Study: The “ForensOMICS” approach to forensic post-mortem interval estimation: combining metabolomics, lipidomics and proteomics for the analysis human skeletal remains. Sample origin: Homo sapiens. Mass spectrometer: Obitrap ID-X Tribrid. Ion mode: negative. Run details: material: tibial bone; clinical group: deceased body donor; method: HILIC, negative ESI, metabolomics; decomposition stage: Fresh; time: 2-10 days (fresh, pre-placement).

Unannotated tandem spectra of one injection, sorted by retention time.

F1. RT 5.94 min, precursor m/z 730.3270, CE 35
100.934 31, 115.920 23, 158.975 19, 210.896 13, 462.288 90, 475.175 13, 552.338 89, 594.385 68, 684.435 100, 718.094 13

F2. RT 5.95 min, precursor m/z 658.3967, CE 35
281.014 12, 293.742 13, 462.735 13, 480.295 23, 481.296 30, 482.297 92, 486.858 13, 601.263 13, 614.392 100

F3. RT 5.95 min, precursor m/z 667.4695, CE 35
102.082 77, 124.144 71, 211.881 70, 472.073 75, 543.488 100, 587.829 94, 660.569 83

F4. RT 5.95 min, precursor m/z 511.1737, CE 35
102.956 59, 112.985 49, 206.038 23, 238.931 41, 264.852 27, 306.918 22, 315.060 32, 333.072 100, 357.982 22, 465.169 58

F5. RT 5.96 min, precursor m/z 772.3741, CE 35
100.933 48, 115.920 15, 137.958 12, 158.974 54, 186.063 12, 284.716 16, 462.283 65, 562.074 18, 594.381 100, 726.477 39

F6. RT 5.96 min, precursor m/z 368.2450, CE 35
128.922 21, 136.178 19, 140.148 18, 183.049 27, 224.076 82, 251.998 24, 296.097 59, 303.040 17, 309.241 17, 324.091 100

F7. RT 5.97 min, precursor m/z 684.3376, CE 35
96.097 23, 112.985 69, 127.957 22, 178.934 23, 340.778 22, 446.449 22, 449.159 21, 506.320 100, 638.415 60, 665.964 25

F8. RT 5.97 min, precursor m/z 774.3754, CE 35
137.927 50, 158.974 71, 164.204 50, 241.109 57, 278.881 55, 375.003 72, 550.815 68, 596.384 100, 608.932 63, 728.481 91

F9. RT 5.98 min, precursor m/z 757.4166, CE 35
100.933 42, 108.908 27, 113.132 25, 115.920 32, 158.975 100, 199.023 48, 347.344 48, 441.542 46, 443.196 47, 472.665 54

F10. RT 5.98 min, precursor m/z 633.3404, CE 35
117.120 89, 127.840 81, 134.033 85, 178.953 85, 247.194 81, 269.220 79, 281.871 81, 321.851 100, 365.075 95, 368.776 86

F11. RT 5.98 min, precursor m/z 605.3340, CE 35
75.035 12, 100.933 100, 112.985 15, 115.920 69, 158.975 80, 256.141 11, 272.867 12

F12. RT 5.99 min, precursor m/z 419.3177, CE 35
85.081 16, 89.021 19, 89.024 100, 148.956 37, 278.285 21, 284.930 25, 309.770 18, 357.281 41

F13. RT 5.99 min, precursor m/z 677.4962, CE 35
79.080 91, 140.834 95, 175.104 99, 180.143 100, 642.192 97

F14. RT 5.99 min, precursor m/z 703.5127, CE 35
147.292 15, 147.301 25, 147.310 62, 147.320 29, 147.330 16, 147.338 20, 147.347 16, 160.585 14, 173.406 100, 639.080 14

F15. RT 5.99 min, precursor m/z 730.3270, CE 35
100.934 34, 115.921 18, 158.975 29, 342.798 15, 462.288 93, 552.338 95, 594.386 57, 684.436 100, 707.786 14

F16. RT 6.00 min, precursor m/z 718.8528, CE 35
174.956 100, 268.161 36, 280.854 35, 283.265 99, 672.365 45

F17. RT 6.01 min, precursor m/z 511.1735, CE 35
102.956 92, 112.985 28, 165.111 21, 166.053 21, 238.931 64, 306.917 22, 315.060 43, 333.072 100, 335.007 24, 465.170 29

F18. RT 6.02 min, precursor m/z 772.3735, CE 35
100.933 26, 115.920 21, 158.974 69, 229.076 12, 277.832 12, 462.284 45, 577.698 12, 594.381 100, 670.601 12, 726.477 51

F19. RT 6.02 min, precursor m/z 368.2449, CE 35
75.083 28, 106.041 27, 128.015 33, 183.049 28, 199.044 34, 224.076 76, 268.066 36, 296.097 58, 324.091 100, 333.165 31

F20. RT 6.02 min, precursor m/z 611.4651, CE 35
76.107 31, 161.064 36, 263.142 32, 274.803 32, 375.419 34, 492.006 38, 611.466 100

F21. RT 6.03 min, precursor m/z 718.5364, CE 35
106.101 25, 109.126 23, 174.956 27, 190.080 23, 283.265 94, 449.244 21, 565.290 22, 597.199 22, 672.362 39, 718.541 100

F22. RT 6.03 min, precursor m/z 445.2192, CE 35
68.995 46, 104.953 9, 112.985 100, 221.861 5

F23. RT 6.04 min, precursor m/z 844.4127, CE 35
100.933 59, 158.975 73, 207.976 63, 262.750 62, 309.103 72, 309.125 64, 361.285 72, 456.374 71, 518.539 84, 691.268 100

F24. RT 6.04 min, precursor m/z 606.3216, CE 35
100.933 100, 101.933 20, 115.920 26, 150.878 22, 158.975 58, 334.320 22

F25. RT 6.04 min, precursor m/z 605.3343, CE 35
93.980 13, 100.933 90, 112.985 31, 115.920 83, 158.975 100, 212.257 13, 603.460 17

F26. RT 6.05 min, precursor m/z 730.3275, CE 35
100.933 26, 115.921 16, 158.976 32, 194.171 12, 228.143 11, 462.288 93, 552.338 100, 594.386 67, 626.545 11, 684.435 79

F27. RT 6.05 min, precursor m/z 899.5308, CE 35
95.986 28, 106.035 43, 112.985 100, 150.013 39, 203.097 49, 225.917 49, 227.167 45, 259.188 47, 367.691 48, 703.536 99

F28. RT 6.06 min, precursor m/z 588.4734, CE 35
105.999 74, 112.985 81, 150.842 65, 161.808 76, 217.936 64, 248.899 77, 248.960 72, 316.885 100, 532.279 72

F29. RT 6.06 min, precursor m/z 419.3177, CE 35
87.910 21, 89.024 100, 169.146 23, 232.236 29, 288.710 25, 296.341 22, 357.282 70, 375.272 40, 385.740 21, 400.250 25

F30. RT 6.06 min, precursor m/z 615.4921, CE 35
83.984 94, 108.855 87, 162.125 100, 340.108 87, 605.767 100

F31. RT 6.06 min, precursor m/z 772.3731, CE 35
100.933 32, 115.920 21, 158.974 54, 401.180 13, 462.284 63, 503.250 14, 553.449 12, 594.381 100, 726.478 64, 754.671 12

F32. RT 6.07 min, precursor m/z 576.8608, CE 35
140.025 21, 174.955 64, 182.776 19, 304.913 100, 332.368 21, 376.180 18, 390.184 19, 449.070 19, 497.485 18, 561.056 19

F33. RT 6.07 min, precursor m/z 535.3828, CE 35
89.024 100, 100.933 50, 115.920 43, 218.861 28, 272.968 31, 353.104 28

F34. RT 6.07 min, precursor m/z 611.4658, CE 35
158.833 73, 195.128 57, 300.364 62, 391.233 71, 395.209 61, 433.279 63, 433.758 56, 488.848 58, 565.373 89, 611.466 100

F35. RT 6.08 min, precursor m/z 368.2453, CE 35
75.897 20, 185.933 20, 199.045 44, 224.076 100, 296.097 58, 324.091 90, 335.401 21

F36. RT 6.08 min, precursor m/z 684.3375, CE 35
96.127 16, 111.937 14, 112.985 51, 321.926 15, 377.093 20, 505.317 26, 506.320 100, 530.794 15, 638.415 49

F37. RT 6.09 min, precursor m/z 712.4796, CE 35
100.934 90, 115.921 62, 158.976 100, 273.038 18, 414.140 20

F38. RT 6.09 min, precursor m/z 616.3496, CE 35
228.178 11, 240.940 10, 247.303 12, 311.130 10, 376.237 10, 463.285 15, 480.295 33, 481.298 100, 571.347 88, 592.485 12

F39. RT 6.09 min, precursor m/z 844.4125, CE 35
100.933 100, 158.974 71, 182.048 80, 299.967 73, 372.126 67, 379.015 66, 397.086 74, 533.435 74, 568.103 90, 754.348 78

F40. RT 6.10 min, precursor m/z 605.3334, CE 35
82.925 11, 100.933 99, 112.985 17, 115.920 77, 158.975 100, 278.180 12, 359.383 14, 387.087 13, 404.197 13, 416.285 12

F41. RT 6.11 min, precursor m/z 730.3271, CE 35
100.934 30, 106.062 13, 115.921 13, 158.976 31, 375.238 15, 447.279 13, 462.287 100, 552.338 62, 594.387 48, 684.436 90

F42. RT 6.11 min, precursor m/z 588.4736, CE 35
106.123 34, 112.985 100, 122.860 30, 174.986 31, 225.747 31, 248.898 51, 248.959 34, 258.167 31, 309.694 33, 588.472 37

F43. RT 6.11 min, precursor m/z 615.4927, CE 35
109.873 77, 110.927 78, 110.931 85, 118.118 75, 243.141 90, 407.258 81, 421.128 86, 454.212 100

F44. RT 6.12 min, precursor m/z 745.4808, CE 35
100.925 2, 182.949 3, 264.910 4, 274.905 4, 298.273 4, 335.975 4, 685.527 6, 699.404 6, 699.475 100

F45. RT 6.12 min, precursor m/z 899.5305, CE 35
112.985 96, 120.112 54, 216.276 67, 222.857 61, 245.272 77, 283.739 75, 315.338 77, 359.888 80, 442.321 100, 484.334 69

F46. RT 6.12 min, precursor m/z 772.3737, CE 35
100.933 69, 115.920 40, 158.974 69, 431.725 18, 441.241 19, 462.284 94, 487.914 21, 594.380 100, 668.752 21, 726.478 81

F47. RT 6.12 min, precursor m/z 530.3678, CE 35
76.997 82, 83.035 89, 84.008 100, 133.068 84, 138.887 93, 152.946 86

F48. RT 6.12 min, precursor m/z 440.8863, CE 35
73.082 36, 95.985 39, 110.044 33, 146.960 63, 174.955 100, 211.123 36, 215.937 34, 222.205 40, 304.913 93, 347.107 40

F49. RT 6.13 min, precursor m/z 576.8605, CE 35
107.870 23, 141.084 23, 157.049 23, 174.955 100, 291.120 26, 304.912 95, 306.975 33, 375.307 23, 413.372 27

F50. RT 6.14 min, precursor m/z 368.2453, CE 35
89.080 15, 137.041 15, 199.045 29, 211.006 18, 222.234 15, 224.076 35, 268.064 19, 296.096 34, 307.213 18, 324.091 100

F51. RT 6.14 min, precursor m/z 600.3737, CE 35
94.025 62, 105.985 83, 126.045 56, 272.161 56, 483.877 61, 506.426 57, 554.369 100, 578.364 71, 579.358 58, 594.050 60

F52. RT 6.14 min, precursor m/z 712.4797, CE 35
88.955 22, 100.934 65, 158.976 100, 434.943 26, 636.277 29

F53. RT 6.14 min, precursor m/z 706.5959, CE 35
85.038 31, 121.906 38, 123.987 32, 155.162 37, 192.829 32, 429.978 36, 559.850 32, 642.587 35, 660.595 100

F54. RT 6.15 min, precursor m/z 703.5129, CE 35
106.119 95, 107.027 74, 169.824 78, 312.968 77, 320.121 85, 330.303 100, 404.384 85

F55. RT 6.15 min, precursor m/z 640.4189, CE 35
93.940 10, 248.802 10, 269.261 12, 407.763 11, 507.937 11, 640.419 100

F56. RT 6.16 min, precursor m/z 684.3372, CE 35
112.985 76, 191.025 21, 355.956 22, 505.318 34, 506.321 100, 570.835 21, 638.417 41

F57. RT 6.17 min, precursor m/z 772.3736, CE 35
100.933 41, 115.920 44, 158.975 61, 360.241 21, 375.237 19, 462.284 68, 594.381 100, 693.749 21, 695.625 19, 726.478 79

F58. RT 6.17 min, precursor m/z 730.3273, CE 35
87.023 11, 100.933 25, 115.920 10, 158.976 27, 303.086 10, 375.238 10, 462.288 86, 552.338 65, 594.385 58, 684.436 100

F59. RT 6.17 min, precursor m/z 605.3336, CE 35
96.037 10, 100.933 100, 112.985 10, 115.920 36, 123.879 9, 158.975 87, 245.744 10, 570.104 9, 571.942 11

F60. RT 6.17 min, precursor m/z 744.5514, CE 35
129.995 13, 283.263 53, 313.059 16, 326.751 16, 363.023 17, 406.958 19, 506.041 16, 744.552 100

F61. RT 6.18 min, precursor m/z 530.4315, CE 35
84.008 100, 89.996 32, 105.983 31, 112.985 44, 142.108 40, 159.959 31, 161.148 37, 220.819 36, 493.898 37, 501.357 36

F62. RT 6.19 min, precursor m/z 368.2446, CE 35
183.050 20, 199.044 21, 224.076 54, 252.108 15, 259.769 15, 266.014 16, 268.066 18, 296.097 52, 324.092 100, 361.656 18

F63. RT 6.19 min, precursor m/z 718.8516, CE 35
102.142 32, 141.911 34, 148.901 32, 158.194 35, 174.956 100, 242.943 53, 269.035 31, 561.005 32, 581.194 38, 672.362 72

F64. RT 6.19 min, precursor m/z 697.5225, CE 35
129.975 74, 142.098 100, 238.260 83, 504.218 76

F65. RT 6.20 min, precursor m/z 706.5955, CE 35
125.159 27, 149.112 23, 168.003 23, 382.815 29, 400.928 30, 412.193 30, 642.583 26, 660.598 100

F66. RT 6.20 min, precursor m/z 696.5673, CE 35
95.918 75, 99.096 74, 106.090 100, 112.985 86, 210.818 89, 215.963 83, 226.011 80, 275.020 83, 424.173 85

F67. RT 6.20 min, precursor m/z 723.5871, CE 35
105.102 78, 225.105 79, 271.106 70, 277.320 80, 513.560 77, 673.598 100

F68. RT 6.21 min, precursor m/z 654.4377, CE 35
100.933 53, 115.920 35, 158.975 100, 263.712 31, 301.148 27, 389.875 28, 423.041 32, 468.444 35, 638.704 30, 651.126 29

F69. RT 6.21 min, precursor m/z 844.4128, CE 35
100.933 100, 158.975 80, 174.994 56, 211.999 69, 216.838 59, 256.038 59, 367.128 56, 580.279 75, 724.370 70, 754.529 69

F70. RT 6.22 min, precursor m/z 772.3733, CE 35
100.933 38, 115.920 37, 158.975 46, 432.787 13, 462.284 52, 583.375 12, 594.380 100, 726.478 51, 753.404 14, 756.734 12

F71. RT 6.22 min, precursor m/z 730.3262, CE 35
100.934 35, 115.921 15, 158.976 28, 454.923 9, 462.288 88, 525.532 9, 552.338 100, 591.480 9, 594.385 61, 684.435 97

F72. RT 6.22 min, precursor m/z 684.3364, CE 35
112.985 88, 141.004 20, 207.822 22, 213.889 18, 269.059 21, 278.869 20, 506.320 100, 638.416 76, 650.192 22

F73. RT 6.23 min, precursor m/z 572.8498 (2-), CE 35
164.927 12, 173.406 100, 174.956 12, 232.913 12, 368.886 12, 526.336 15, 567.615 12, 663.060 12, 697.021 13, 1100.455 16

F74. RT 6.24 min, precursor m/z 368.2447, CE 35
199.044 20, 224.076 55, 291.779 23, 296.097 40, 324.091 100

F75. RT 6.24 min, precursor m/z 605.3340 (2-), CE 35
115.920 32, 147.306 22, 147.315 41, 147.325 16, 147.333 16, 158.974 100, 173.400 34, 173.410 46, 378.398 13, 923.306 13

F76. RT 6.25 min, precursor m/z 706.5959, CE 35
85.897 25, 122.845 23, 179.056 23, 180.991 23, 347.348 31, 394.922 25, 517.651 25, 606.122 29, 642.584 72, 660.594 100

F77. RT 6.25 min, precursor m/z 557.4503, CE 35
110.975 100, 203.798 66, 216.944 68, 348.232 68, 357.241 70

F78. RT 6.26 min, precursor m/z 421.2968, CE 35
89.024 100, 142.101 32, 148.956 85, 312.142 37, 357.282 76, 375.271 48

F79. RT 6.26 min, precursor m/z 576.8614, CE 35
75.062 31, 90.009 31, 148.135 28, 174.955 97, 304.912 100

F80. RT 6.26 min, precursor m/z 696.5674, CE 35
86.992 91, 97.051 82, 120.972 100, 122.835 92, 300.941 91, 363.445 93, 502.944 89

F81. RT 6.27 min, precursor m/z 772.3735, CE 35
100.933 41, 115.920 25, 158.974 57, 297.865 11, 338.326 11, 445.124 13, 462.285 57, 594.381 100, 648.833 13, 726.477 59

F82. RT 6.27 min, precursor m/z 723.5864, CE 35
85.689 7, 123.730 7, 144.429 8, 160.203 7, 162.203 8, 173.407 100, 189.308 8, 222.383 8, 237.547 9, 256.454 8

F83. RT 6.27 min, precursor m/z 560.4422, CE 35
81.008 12, 101.065 10, 103.132 9, 109.920 11, 112.985 100, 174.180 10, 218.905 12, 344.243 11

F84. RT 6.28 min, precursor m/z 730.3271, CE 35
100.934 26, 115.921 13, 155.035 9, 158.976 25, 302.135 9, 375.241 15, 462.288 100, 552.339 79, 594.386 67, 684.436 89

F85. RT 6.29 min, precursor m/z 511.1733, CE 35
83.106 15, 102.956 68, 174.955 15, 238.931 35, 260.850 15, 260.881 26, 306.917 25, 315.061 30, 333.072 100, 465.168 66

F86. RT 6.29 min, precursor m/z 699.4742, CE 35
105.110 13, 214.819 13, 247.299 14, 442.319 15, 491.944 15, 533.401 15, 535.146 13, 583.122 15, 587.508 14, 699.480 100

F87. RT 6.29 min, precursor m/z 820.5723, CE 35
98.083 30, 100.933 98, 102.884 32, 106.137 37, 106.143 35, 158.975 100, 213.141 64, 224.159 61, 327.793 66, 584.140 77

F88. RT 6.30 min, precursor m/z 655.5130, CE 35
78.037 67, 155.018 73, 350.043 78, 597.362 75, 625.362 100

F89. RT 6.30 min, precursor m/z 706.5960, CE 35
146.931 14, 252.851 13, 313.818 14, 386.342 25, 388.162 13, 443.212 14, 560.504 23, 637.587 14, 642.585 64, 660.595 100

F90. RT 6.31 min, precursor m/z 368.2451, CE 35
87.863 19, 106.014 25, 224.076 26, 296.096 51, 305.815 20, 324.091 100

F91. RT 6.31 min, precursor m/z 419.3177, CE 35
89.024 100, 91.066 23, 119.962 23, 148.956 70, 165.104 23, 216.942 22, 220.083 26, 269.207 24, 357.281 80, 375.272 29

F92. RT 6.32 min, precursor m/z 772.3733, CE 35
100.933 57, 158.974 76, 285.153 13, 371.845 13, 462.284 100, 490.570 15, 513.912 14, 594.380 91, 638.340 14, 726.478 64

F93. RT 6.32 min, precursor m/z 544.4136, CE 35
220.976 6, 314.791 7, 363.788 7, 391.233 10, 417.888 8, 462.287 7, 480.295 76, 498.306 92, 502.217 6, 544.414 100

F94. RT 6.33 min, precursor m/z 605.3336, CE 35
100.933 100, 115.920 56, 158.975 92, 203.763 10, 345.886 11, 371.115 10, 398.853 10, 407.974 10, 440.411 10, 574.855 10

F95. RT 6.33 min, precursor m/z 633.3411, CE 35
101.044 69, 194.928 76, 368.929 100, 382.875 76, 403.851 77

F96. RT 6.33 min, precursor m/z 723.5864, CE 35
92.972 71, 350.966 78, 431.931 81, 463.799 100

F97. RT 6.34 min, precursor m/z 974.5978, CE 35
103.894 36, 106.072 55, 112.985 64, 180.918 51, 206.950 50, 241.912 61, 305.947 54, 347.793 64, 425.298 60, 860.609 100

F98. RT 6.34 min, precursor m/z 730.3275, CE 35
100.934 34, 115.921 14, 158.976 31, 290.774 9, 375.239 9, 451.173 9, 462.288 94, 552.338 100, 594.385 55, 684.436 90

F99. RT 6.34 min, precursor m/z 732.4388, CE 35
158.975 32, 277.890 22, 278.745 21, 373.202 20, 462.286 25, 464.286 32, 507.897 19, 554.335 33, 596.383 33, 686.431 100

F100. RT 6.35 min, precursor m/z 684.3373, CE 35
106.011 15, 111.082 14, 111.143 14, 112.985 64, 319.924 14, 324.833 14, 505.319 40, 506.320 100, 638.416 49, 638.833 14

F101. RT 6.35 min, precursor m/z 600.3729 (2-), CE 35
173.406 100, 298.176 9, 322.506 9, 434.262 9, 464.274 11, 480.294 12, 502.179 10, 554.322 12, 554.369 22, 1003.229 12

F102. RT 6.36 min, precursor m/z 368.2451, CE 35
75.056 14, 82.029 14, 151.038 15, 181.884 14, 199.044 30, 199.832 14, 224.076 35, 288.262 13, 296.097 47, 324.092 100

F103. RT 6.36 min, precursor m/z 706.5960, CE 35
99.056 35, 115.910 41, 208.246 41, 226.942 38, 289.201 38, 642.583 58, 660.594 100

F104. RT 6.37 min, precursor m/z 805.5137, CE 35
102.956 4, 134.948 4, 177.946 4, 214.839 5, 379.005 6, 453.009 5, 532.886 5, 550.503 5, 627.518 100, 759.615 36

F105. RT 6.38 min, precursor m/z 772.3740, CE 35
100.933 17, 115.920 10, 131.955 8, 158.974 21, 169.187 7, 203.910 9, 375.240 14, 462.284 95, 594.380 99, 726.478 100

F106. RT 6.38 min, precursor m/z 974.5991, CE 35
112.985 59, 337.987 39, 386.712 36, 493.553 37, 523.566 38, 583.245 41, 592.144 39, 716.685 39, 829.558 37, 860.606 100

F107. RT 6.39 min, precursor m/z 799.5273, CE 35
96.959 100, 96.969 16, 112.985 12, 291.125 12, 318.870 12, 379.798 13, 432.277 12, 471.676 14, 553.442 13, 799.527 41

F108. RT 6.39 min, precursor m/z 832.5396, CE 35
129.975 46, 189.210 43, 286.207 40, 361.324 38, 518.787 40, 573.349 45, 623.316 38, 654.345 48, 762.063 46, 786.444 100

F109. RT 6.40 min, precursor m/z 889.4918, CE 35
110.975 24, 186.928 27, 344.802 22, 380.813 24, 580.488 24, 687.112 22, 687.541 74, 700.143 27, 762.437 42, 821.504 100

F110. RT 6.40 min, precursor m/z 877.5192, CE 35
146.960 64, 174.955 100, 189.007 7, 572.933 6, 608.934 6, 699.556 25, 735.007 6, 741.606 19, 831.654 11, 857.021 6

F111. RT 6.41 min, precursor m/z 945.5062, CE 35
112.843 4, 146.960 26, 153.000 4, 166.135 4, 174.955 100, 223.784 6, 242.942 24, 659.735 6, 663.413 5

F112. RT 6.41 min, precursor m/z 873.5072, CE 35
102.956 96, 146.933 18, 230.882 19, 325.930 20, 332.313 21, 432.908 23, 563.703 22, 639.046 24, 687.541 100, 851.219 23

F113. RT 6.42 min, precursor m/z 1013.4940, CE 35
118.966 9, 146.960 24, 174.955 100, 212.196 12, 241.959 13, 242.942 47, 473.944 16, 525.125 18, 806.274 14, 854.928 19

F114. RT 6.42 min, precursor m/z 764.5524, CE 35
152.139 6, 168.903 7, 184.220 6, 360.250 7, 376.363 7, 627.520 18, 628.520 100, 687.541 55, 718.571 52, 764.553 55

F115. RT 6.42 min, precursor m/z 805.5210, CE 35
102.956 34, 148.870 4, 270.144 4, 328.297 4, 338.877 5, 512.594 5, 609.508 6, 627.518 100, 687.542 32, 759.614 49

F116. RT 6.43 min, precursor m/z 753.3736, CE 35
106.110 68, 119.833 76, 143.880 69, 185.040 81, 192.047 86, 194.986 84, 280.164 90, 359.985 100, 601.236 98, 676.521 93

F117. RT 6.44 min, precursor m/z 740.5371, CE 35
168.042 14, 175.131 5, 196.856 4, 199.191 4, 309.946 5, 403.928 5, 532.793 4, 534.894 4, 688.545 100, 690.552 6

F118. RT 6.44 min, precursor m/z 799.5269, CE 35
96.959 100, 96.969 22, 465.924 6, 580.018 5, 634.880 5, 687.541 15, 761.140 5, 764.747 6, 791.221 5, 799.529 47
